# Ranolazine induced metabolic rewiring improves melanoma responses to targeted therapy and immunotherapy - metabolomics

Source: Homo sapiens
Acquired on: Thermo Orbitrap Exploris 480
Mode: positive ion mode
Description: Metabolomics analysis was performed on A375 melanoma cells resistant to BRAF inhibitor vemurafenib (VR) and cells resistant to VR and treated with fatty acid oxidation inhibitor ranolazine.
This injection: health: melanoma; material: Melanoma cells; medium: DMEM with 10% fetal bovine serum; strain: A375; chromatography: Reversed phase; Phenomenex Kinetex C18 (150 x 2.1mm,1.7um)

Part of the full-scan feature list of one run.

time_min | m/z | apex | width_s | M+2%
0.63 | 793.848 | 3.1e5 | 2 | -
0.63 | 383.204 | 3.1e5 | 3 | -
0.63 | 759.854 | 3.1e5 | 2 | -
0.63 | 816.844 | 2.8e5 | 2 | -
0.63 | 949.308 | 2.8e5 | 1 | -
0.63 | 270.978 | 2.1e5 | 2 | -
0.63 | 89.107 | 1.9e5 | 2 | -
0.63 | 895.828 | 1.9e5 | 2 | -
0.63 | 929.822 | 1.6e5 | 1 | -
0.63 | 209.078 | 1.5e5 | 2 | -
0.63 | 196.094 | 1.5e5 | 1 | -
0.63 | 122.058 | 1.4e5 | 2 | -
0.63 | 665.860 | 1.4e5 | 1 | -
0.63 | 173.078 | 1.3e5 | 2 | -
0.63 | 963.816 | 1.1e5 | 1 | -
0.63 | 381.298 | 1.0e5 | 2 | -
0.63 | 666.989 | 9.1e4 | 1 | -
0.63 | 615.140 | 8.3e4 | 2 | -
0.63 | 237.146 | 6.5e4 | 1 | -
0.63 | 137.069 | 6.1e4 | 1 | -
0.63 | 85.651 | 6.9e5 | 1 | -
0.63 | 907.327 | 6.5e5 | 2 | -
0.63 | 745.346 | 6.5e5 | 1 | -
0.63 | 941.321 | 5.9e5 | 1 | -
0.63 | 813.333 | 5.2e5 | 1 | -
0.63 | 779.340 | 4.9e5 | 1 | -
0.63 | 612.882 | 4.5e5 | 2 | -
0.63 | 574.876 | 3.9e5 | 1 | -
0.63 | 208.131 | 3.7e5 | 3 | -
0.63 | 691.866 | 3.5e5 | 2 | -
0.63 | 74.319 | 3.4e5 | 1 | -
0.63 | 915.315 | 3.0e5 | 1 | -
0.63 | 81.874 | 3.0e5 | 1 | -
0.63 | 956.794 | 2.7e5 | 1 | -
0.63 | 178.059 | 2.2e5 | 2 | -
0.63 | 609.371 | 2.2e5 | 1 | -
0.63 | 89.428 | 2.1e5 | 1 | -
0.63 | 169.095 | 2.0e5 | 2 | -
0.63 | 532.895 | 1.9e5 | 2 | -
0.63 | 448.885 | 1.9e5 | 2 | -
0.63 | 278.245 | 1.8e5 | 3 | -
0.63 | 327.051 | 1.6e5 | 2 | -
0.63 | 277.214 | 1.6e5 | 2 | -
0.63 | 937.809 | 1.2e5 | 1 | -
0.63 | 903.816 | 1.2e5 | 1 | -
0.63 | 889.309 | 1.2e5 | 1 | -
0.63 | 193.083 | 1.0e5 | 2 | -
0.63 | 179.068 | 8.5e4 | 1 | -
0.63 | 492.883 | 8.3e4 | 2 | -
0.63 | 168.100 | 6.1e4 | 2 | -
0.63 | 181.047 | 5.4e4 | 1 | -
0.64 | 922.800 | 9.2e5 | 1 | -
0.64 | 70.542 | 9.2e5 | 2 | -
0.64 | 78.096 | 9.2e5 | 2 | -
0.64 | 608.869 | 8.7e5 | 2 | -
0.64 | 839.340 | 8.6e5 | 2 | -
0.64 | 601.384 | 7.3e5 | 2 | -
0.64 | 711.353 | 7.1e5 | 1 | -
0.64 | 684.844 | 6.2e5 | 1 | -
0.64 | 752.831 | 5.8e5 | 2 | -
0.64 | 820.819 | 5.5e5 | 1 | -
0.64 | 93.205 | 5.3e5 | 2 | -
0.64 | 881.321 | 4.8e5 | 1 | -
0.64 | 847.327 | 4.8e5 | 1 | -
0.64 | 353.266 | 3.6e5 | 3 | -
0.64 | 567.390 | 3.5e5 | 1 | -
0.64 | 888.806 | 3.1e5 | 1 | -
0.64 | 100.759 | 3.1e5 | 1 | -
0.64 | 66.765 | 2.1e5 | 1 | -
0.64 | 195.099 | 1.9e5 | 3 | -
0.64 | 305.245 | 1.7e5 | 3 | -
0.64 | 685.345 | 1.5e5 | 1 | -
0.64 | 75.207 | 1.2e5 | 1 | -
0.64 | 200.081 | 1.1e5 | 2 | -
0.64 | 86.538 | 9.3e4 | 1 | -
0.64 | 78.984 | 9.3e4 | 1 | -
0.64 | 197.101 | 6.5e5 | 1 | -
0.64 | 227.410 | 5.1e5 | 2 | -
0.64 | 677.359 | 5.0e5 | 2 | -
0.64 | 181.095 | 3.3e5 | 3 | -
0.64 | 191.077 | 3.3e5 | 2 | -
0.64 | 189.160 | 2.5e5 | 2 | -
0.64 | 193.131 | 2.4e5 | 3 | -
0.64 | 320.256 | 2.2e5 | 2 | -
0.64 | 135.003 | 2.2e5 | 2 | -
0.64 | 293.209 | 1.9e5 | 3 | -
0.64 | 185.115 | 1.8e5 | 3 | -
0.65 | 106.951 | 7.5e5 | 2 | -
0.65 | 258.899 | 4.2e5 | 1 | -
0.65 | 186.912 | 3.8e5 | 1 | -
0.65 | 234.181 | 2.2e5 | 3 | -
0.65 | 342.978 | 2.0e5 | 2 | -
0.65 | 734.813 | 1.9e5 | 1 | -
0.65 | 598.838 | 1.7e5 | 1 | -
0.65 | 166.084 | 4.5e5 | 4 | -
0.65 | 304.261 | 4.1e5 | 3 | -
0.65 | 427.221 | 3.0e5 | 3 | -
0.65 | 210.089 | 2.9e5 | 3 | -
0.65 | 210.110 | 1.9e5 | 3 | -
0.65 | 182.115 | 1.6e5 | 3 | -
0.66 | 224.865 | 8.9e5 | 1 | -
0.66 | 304.826 | 5.8e5 | 1 | -
0.66 | 210.888 | 5.7e5 | 1 | -
0.66 | 227.407 | 3.9e5 | 2 | -
0.66 | 150.014 | 3.8e5 | 1 | -
0.66 | 246.868 | 3.5e5 | 1 | -
0.66 | 291.229 | 1.1e5 | 2 | -
0.66 | 200.859 | 9.3e5 | 1 | -
0.66 | 296.821 | 8.9e5 | 1 | -
0.66 | 354.780 | 6.6e5 | 1 | -
0.66 | 414.736 | 6.1e5 | 1 | -
0.66 | 298.818 | 5.4e5 | 2 | -
0.66 | 268.894 | 3.3e5 | 1 | -
0.66 | 240.860 | 3.1e5 | 2 | -
0.66 | 112.896 | 2.9e5 | 1 | -
0.66 | 342.800 | 8.1e5 | 1 | -
0.66 | 272.795 | 8.1e5 | 1 | -
0.66 | 260.862 | 7.8e5 | 2 | -
0.66 | 356.777 | 6.6e5 | 1 | -
0.66 | 147.076 | 6.6e5 | 2 | -
0.66 | 178.009 | 5.4e5 | 2 | -
0.66 | 284.841 | 4.4e5 | 2 | -
0.66 | 518.721 | 3.9e5 | 2 | -
0.66 | 169.058 | 3.5e5 | 1 | -
0.66 | 191.040 | 3.5e5 | 2 | -
0.66 | 106.050 | 3.2e5 | 1 | -
0.66 | 480.747 | 2.7e5 | 2 | -
0.66 | 494.742 | 1.7e5 | 2 | -
0.66 | 199.991 | 1.7e5 | 1 | -
0.66 | 334.795 | 1.4e5 | 1 | -
0.67 | 90.055 | 8.2e5 | 2 | -
0.67 | 271.965 | 6.5e5 | 2 | -
0.67 | 134.045 | 5.6e5 | 2 | -
0.67 | 120.066 | 5.3e5 | 1 | -
0.67 | 75.100 | 2.8e5 | 1 | -
0.67 | 150.113 | 2.8e5 | 1 | -
0.67 | 249.983 | 2.7e5 | 1 | -
0.67 | 329.924 | 2.7e5 | 1 | -
0.67 | 164.029 | 2.3e5 | 1 | -
0.67 | 336.840 | 2.1e5 | 4 | -
0.67 | 297.968 | 1.8e5 | 1 | -
0.67 | 574.682 | 1.8e5 | 4 | -
0.67 | 235.967 | 1.6e5 | 1 | -
0.67 | 389.879 | 1.2e5 | 1 | -
0.67 | 169.986 | 1.2e5 | 1 | -
0.67 | 534.695 | 1.1e5 | 1 | -
0.67 | 447.838 | 9.9e4 | 1 | -
0.67 | 507.841 | 9.9e4 | 1 | -
0.67 | 251.980 | 9.2e4 | 1 | -
0.67 | 283.988 | 9.2e4 | 1 | -
0.67 | 214.969 | 8.4e4 | 5 | -
0.67 | 349.939 | 8.0e4 | 1 | -
0.67 | 87.092 | 6.5e4 | 2 | -
0.67 | 311.983 | 7.5e5 | 1 | -
0.67 | 205.068 | 6.9e5 | 2 | -
0.67 | 130.050 | 6.4e5 | 2 | -
0.67 | 333.965 | 6.2e5 | 1 | -
0.67 | 203.150 | 5.0e5 | 1 | -
0.67 | 170.042 | 4.3e5 | 1 | -
0.67 | 113.000 | 3.8e5 | 1 | -
0.67 | 290.001 | 3.6e5 | 1 | -
0.67 | 102.055 | 3.3e5 | 2 | -
0.67 | 298.988 | 3.2e5 | 1 | -
0.67 | 210.134 | 2.9e5 | 1 | -
0.67 | 273.962 | 2.4e5 | 2 | -
0.67 | 391.924 | 2.3e5 | 1 | -
0.67 | 453.924 | 1.9e5 | 1 | -
0.67 | 431.942 | 1.7e5 | 1 | -
0.67 | 207.998 | 1.6e5 | 1 | -
0.67 | 449.883 | 1.5e5 | 1 | -
0.67 | 418.947 | 1.2e5 | 1 | -
0.67 | 638.679 | 1.0e5 | 1 | -
0.67 | 212.043 | 1.0e5 | 1 | -
0.67 | 560.783 | 9.0e4 | 1 | -
0.67 | 281.051 | 8.9e4 | 1 | -
0.67 | 192.987 | 7.8e4 | 2 | -
0.67 | 101.060 | 6.7e4 | 1 | -
0.68 | 297.082 | 9.3e5 | 2 | -
0.68 | 241.029 | 7.9e5 | 2 | -
0.68 | 360.988 | 2.6e5 | 2 | -
0.68 | 84.081 | 2.5e5 | 2 | -
0.68 | 323.011 | 1.8e5 | 1 | -
0.68 | 339.006 | 1.5e5 | 1 | -
0.68 | 101.096 | 1.3e5 | 2 | -
0.68 | 145.026 | 7.6e4 | 1 | -
0.68 | 636.682 | 6.5e4 | 1 | -
0.68 | 87.081 | 2.3e5 | 2 | -
0.68 | 299.062 | 1.9e5 | 2 | -
0.68 | 298.082 | 1.6e5 | 2 | -
0.68 | 299.079 | 1.2e5 | 2 | -
0.68 | 73.065 | 9.2e4 | 1 | -
0.68 | 114.073 | 9.0e4 | 2 | -
0.68 | 634.638 | 8.9e4 | 2 | -
0.68 | 129.066 | 8.3e4 | 1 | -
0.68 | 69.070 | 8.3e4 | 1 | -
0.68 | 593.158 | 7.4e4 | 1 | -
0.69 | 80.050 | 6.6e5 | 1 | -
0.69 | 664.117 | 4.9e5 | 1 | -
0.69 | 117.074 | 3.4e5 | 1 | -
0.69 | 146.118 | 3.1e5 | 1 | -
0.69 | 686.099 | 2.8e5 | 1 | -
0.69 | 144.066 | 1.0e5 | 9 | -
0.69 | 87.044 | 5.6e4 | 1 | -
0.69 | 143.034 | 7.9e4 | 73 | -
0.70 | 102.128 | 9.1e5 | 1 | -
0.70 | 236.998 | 8.9e5 | 1 | -
0.70 | 72.081 | 8.9e5 | 1 | -
0.70 | 133.105 | 7.6e5 | 1 | -
0.70 | 472.014 | 6.8e5 | 1 | -
0.70 | 166.053 | 6.8e5 | 1 | -
0.70 | 450.032 | 6.6e5 | 1 | -
0.70 | 165.055 | 5.8e5 | 1 | -
0.70 | 493.996 | 5.1e5 | 1 | -
0.70 | 178.993 | 5.0e5 | 1 | -
0.70 | 123.055 | 4.9e5 | 2 | -
0.70 | 431.996 | 4.6e5 | 1 | -
0.70 | 348.070 | 4.1e5 | 1 | -
0.70 | 130.086 | 2.8e5 | 1 | -
0.70 | 158.154 | 2.3e5 | 1 | -
0.70 | 347.025 | 2.0e5 | 1 | -
0.70 | 160.133 | 1.8e5 | 1 | -
0.70 | 187.108 | 1.7e5 | 2 | -
0.70 | 173.092 | 1.5e5 | 4 | -
0.70 | 95.086 | 1.4e5 | 4 | -
0.70 | 141.066 | 1.2e5 | 73 | -
0.70 | 212.954 | 7.0e4 | 1 | -
0.70 | 441.189 | 3.1e5 | 3 | -
0.70 | 366.197 | 8.9e4 | 1 | -
0.70 | 147.113 | 7.5e4 | 2 | -
0.71 | 90.977 | 4.2e5 | 1 | -
0.71 | 218.920 | 2.7e5 | 2 | -
0.71 | 148.935 | 2.2e5 | 2 | -
0.71 | 231.084 | 1.7e5 | 3 | -
0.71 | 264.852 | 1.7e5 | 2 | -
0.71 | 208.131 | 1.3e5 | 2 | -
0.71 | 232.917 | 1.0e5 | 2 | -
0.71 | 270.891 | 8.8e4 | 2 | -
0.71 | 164.934 | 8.4e4 | 2 | -
0.71 | 157.084 | 8.4e4 | 2 | -
0.71 | 440.777 | 8.4e4 | 4 | -
0.71 | 427.221 | 7.8e4 | 1 | -
0.71 | 185.115 | 7.5e4 | 2 | -
0.71 | 261.131 | 5.0e5 | 3 | -
0.71 | 516.676 | 4.5e5 | 2 | -
0.71 | 460.762 | 3.9e5 | 2 | -
0.71 | 458.765 | 3.8e5 | 2 | -
0.71 | 434.691 | 3.7e5 | 1 | -
0.71 | 324.808 | 3.2e5 | 2 | -
0.71 | 516.723 | 2.8e5 | 2 | -
0.71 | 382.767 | 2.2e5 | 1 | -
0.71 | 578.676 | 2.1e5 | 2 | -
0.71 | 266.850 | 1.9e5 | 2 | -
0.71 | 300.863 | 1.9e5 | 5 | -
0.71 | 416.780 | 1.8e5 | 4 | -
0.71 | 253.008 | 1.7e5 | 5 | -
0.71 | 364.829 | 1.6e5 | 5 | -
0.71 | 283.019 | 1.5e5 | 5 | -
0.71 | 358.774 | 1.4e5 | 1 | -
0.71 | 120.081 | 1.3e5 | 2 | -
0.71 | 306.871 | 1.1e5 | 2 | -
0.71 | 634.637 | 1.1e5 | 1 | -
0.71 | 400.936 | 1.1e5 | 4 | -
0.71 | 199.991 | 1.0e5 | 2 | -
0.71 | 420.822 | 1.0e5 | 4 | -
0.71 | 666.526 | 9.2e4 | 1 | -
0.71 | 206.055 | 8.2e4 | 2 | -
0.71 | 564.585 | 7.1e4 | 1 | -
0.71 | 196.878 | 6.7e4 | 1 | -
0.71 | 432.694 | 7.3e5 | 2 | -
0.71 | 400.806 | 6.7e5 | 2 | -
0.71 | 514.679 | 5.8e5 | 2 | -
0.71 | 344.845 | 5.0e5 | 5 | -
0.71 | 402.803 | 4.5e5 | 2 | -
0.71 | 322.863 | 4.4e5 | 5 | -
0.71 | 490.652 | 4.0e5 | 2 | -
0.71 | 320.996 | 4.0e5 | 3 | -
0.71 | 572.637 | 3.3e5 | 2 | -
0.71 | 574.635 | 3.2e5 | 2 | -
0.71 | 576.679 | 3.0e5 | 2 | -
0.71 | 414.735 | 2.8e5 | 2 | -
0.71 | 358.821 | 2.6e5 | 5 | -
0.71 | 496.738 | 2.0e5 | 2 | -
0.71 | 422.788 | 1.9e5 | 2 | -
0.71 | 570.640 | 1.7e5 | 1 | -
0.71 | 391.924 | 1.4e5 | 1 | -
0.71 | 608.567 | 1.4e5 | 1 | -
0.71 | 462.759 | 1.3e5 | 4 | -
0.71 | 580.721 | 1.2e5 | 5 | -
0.71 | 688.555 | 1.1e5 | 1 | -
0.71 | 596.664 | 1.1e5 | 1 | -
0.71 | 494.647 | 1.0e5 | 1 | -
0.71 | 664.528 | 9.9e4 | 1 | -
0.71 | 636.635 | 9.0e4 | 1 | -
0.71 | 648.568 | 8.8e4 | 1 | -
0.71 | 383.204 | 8.2e4 | 3 | -
0.71 | 462.937 | 7.9e4 | 2 | -
0.71 | 246.868 | 7.1e4 | 1 | -
0.72 | 200.907 | 3.2e5 | 5 | -
0.72 | 438.780 | 3.0e5 | 2 | -
0.72 | 436.783 | 3.0e5 | 2 | -
0.72 | 378.824 | 2.3e5 | 2 | -
0.72 | 124.938 | 1.9e5 | 5 | -
0.72 | 498.783 | 1.7e5 | 4 | -
0.72 | 380.821 | 1.3e5 | 5 | -
0.72 | 638.679 | 1.3e5 | 1 | -
0.72 | 522.762 | 1.3e5 | 4 | -
0.72 | 418.777 | 1.3e5 | 4 | -
0.72 | 636.682 | 9.6e4 | 1 | -
0.72 | 164.030 | 9.5e4 | 2 | -
0.72 | 235.967 | 9.0e4 | 2 | -
0.72 | 338.837 | 8.7e4 | 1 | -
0.72 | 602.703 | 8.0e4 | 1 | -
0.72 | 558.739 | 7.8e4 | 1 | -
0.72 | 658.664 | 7.4e4 | 1 | -
0.72 | 664.703 | 6.0e4 | 1 | -
0.72 | 404.848 | 6.8e5 | 3 | -
0.72 | 520.765 | 2.6e5 | 2 | -
0.72 | 462.806 | 2.4e5 | 3 | -
0.72 | 230.964 | 2.2e5 | 5 | -
0.72 | 431.942 | 1.5e5 | 2 | -
0.72 | 440.824 | 1.4e5 | 4 | -
0.72 | 453.924 | 1.2e5 | 2 | -
0.72 | 464.803 | 1.1e5 | 2 | -
0.72 | 281.247 | 9.9e4 | 81 | -
0.72 | 556.742 | 9.6e4 | 2 | -
0.72 | 484.788 | 9.5e4 | 1 | -
0.72 | 662.706 | 9.1e4 | 1 | -
0.72 | 582.765 | 9.0e4 | 2 | -
0.72 | 478.780 | 8.8e4 | 1 | -
0.72 | 640.724 | 8.1e4 | 2 | -
0.73 | 278.881 | 4.7e5 | 5 | -
0.73 | 132.066 | 2.1e5 | 76 | -
0.73 | 398.840 | 1.7e5 | 5 | -
0.73 | 244.896 | 1.3e5 | 5 | -
0.73 | 524.807 | 1.3e5 | 2 | -
0.73 | 560.783 | 1.1e5 | 2 | -
0.73 | 264.911 | 8.6e4 | 1 | -
0.73 | 275.110 | 7.8e4 | 6 | -
0.73 | 350.923 | 7.6e4 | 2 | -
0.73 | 372.905 | 6.0e4 | 1 | -
0.73 | 159.028 | 3.2e5 | 1 | -
0.73 | 502.825 | 2.8e5 | 2 | -
0.73 | 271.227 | 1.5e5 | 81 | -
0.73 | 195.123 | 1.4e5 | 6 | -
0.73 | 440.955 | 1.1e5 | 5 | -
0.73 | 88.039 | 9.7e4 | 9 | -
0.73 | 285.298 | 9.5e4 | 30 | -
0.73 | 86.060 | 6.8e4 | 13 | -
0.73 | 98.060 | 6.2e4 | 13 | -
0.74 | 84.044 | 2.7e5 | 68 | -
0.74 | 480.843 | 2.6e5 | 2 | -
0.74 | 180.096 | 2.0e5 | 79 | -
0.74 | 600.802 | 1.6e5 | 2 | -
0.74 | 622.784 | 1.3e5 | 1 | -
0.74 | 187.133 | 9.7e4 | 11 | -
0.74 | 201.149 | 5.2e4 | 9 | -
0.74 | 240.925 | 8.2e5 | 4 | -
0.74 | 299.014 | 7.9e5 | 5 | -
0.74 | 360.884 | 2.9e5 | 2 | -
0.74 | 458.861 | 1.7e5 | 3 | -
0.74 | 418.973 | 1.6e5 | 4 | -
0.74 | 409.960 | 1.1e5 | 2 | -
0.74 | 339.006 | 9.4e4 | 3 | -
0.74 | 578.820 | 7.2e4 | 1 | -
0.74 | 328.941 | 6.7e4 | 4 | -
0.75 | 338.902 | 2.0e5 | 2 | -
0.75 | 157.013 | 1.1e5 | 81 | -
0.75 | 171.076 | 9.1e4 | 74 | -
0.75 | 237.221 | 7.6e4 | 68 | -
0.75 | 126.022 | 7.2e4 | 2 | -
0.75 | 348.070 | 6.7e4 | 1 | -
0.75 | 372.545 | 6.6e4 | 4 | -
0.75 | 403.250 | 6.1e4 | 63 | -
0.75 | 256.899 | 4.9e4 | 2 | -
0.75 | 222.112 | 4.9e4 | 2 | -
0.75 | 556.838 | 4.5e4 | 2 | -
0.75 | 482.944 | 3.9e4 | 6 | -
0.75 | 325.043 | 3.8e4 | 2 | -
0.75 | 258.110 | 9.0e5 | 2 | -
0.75 | 228.232 | 3.8e5 | 82 | -
0.75 | 208.982 | 3.7e5 | 7 | -
0.75 | 341.003 | 2.5e5 | 7 | -
0.75 | 127.039 | 1.9e5 | 72 | -
0.75 | 212.043 | 9.4e4 | 3 | -
0.75 | 150.077 | 7.7e4 | 1 | -
0.75 | 146.081 | 5.7e4 | 72 | -
0.75 | 159.076 | 5.6e4 | 5 | -
0.75 | 219.174 | 5.6e4 | 10 | -
0.75 | 346.047 | 5.2e4 | 2 | -
0.75 | 353.003 | 5.2e4 | 8 | -
0.75 | 209.974 | 4.6e4 | 8 | -
0.75 | 187.000 | 6.6e5 | 4 | -
0.75 | 428.037 | 2.5e5 | 8 | -
0.75 | 277.032 | 2.1e5 | 3 | -
0.75 | 229.907 | 1.2e5 | 5 | -
0.75 | 275.935 | 9.8e4 | 3 | -
0.75 | 168.990 | 9.5e4 | 3 | -
0.75 | 436.879 | 6.4e4 | 2 | -
0.75 | 243.026 | 5.3e4 | 2 | -
0.75 | 213.016 | 5.0e4 | 3 | -
